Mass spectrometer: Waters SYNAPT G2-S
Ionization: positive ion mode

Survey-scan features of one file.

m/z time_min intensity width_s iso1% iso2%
242.150 1.86 1.5e4 21 - -
316.186 1.86 1.5e4 16 - -
147.076 1.86 1.4e4 21 - -
143.118 1.86 1.1e4 21 - -
286.176 1.86 8.0e3 25 - -
246.145 1.86 6.9e3 33 - -
343.197 1.86 6.3e3 17 - -
297.145 1.86 6.2e3 26 - -
446.222 1.86 5.5e3 25 - -
225.123 1.86 5.5e3 26 - -
447.208 1.86 4.4e3 17 - -
244.166 1.86 4.2e3 26 - -
409.210 1.86 3.9e3 30 - -
148.060 1.86 3.5e3 21 - -
130.050 1.86 3.5e3 21 - -
433.192 1.86 2.9e3 14 - -
318.166 1.86 2.9e3 14 - -
188.071 1.94 2.1e5 16 - -
146.060 1.94 1.0e5 25 - -
144.081 1.94 3.4e4 25 - -
229.155 1.94 3.3e4 21 - -
118.065 1.94 3.0e4 16 - -
116.070 1.94 2.7e4 25 - -
569.267 1.94 2.1e4 12 - -
170.060 1.94 1.7e4 25 - -
185.165 1.94 1.5e4 16 - -
213.160 1.94 1.4e4 16 - -
267.169 1.94 1.2e4 39 - -
229.118 1.94 1.2e4 39 - -
327.203 1.94 9.0e3 39 - -
389.203 1.94 8.6e3 17 - -
460.240 1.94 8.6e3 30 - -
490.251 1.94 8.5e3 21 - -
159.092 1.94 7.7e3 25 - -
214.118 1.94 7.5e3 25 - -
547.272 1.94 7.5e3 16 - -
476.234 1.94 7.3e3 21 - -
517.262 1.94 7.0e3 25 - -
503.246 1.94 6.8e3 12 - -
403.218 1.94 6.8e3 16 - -
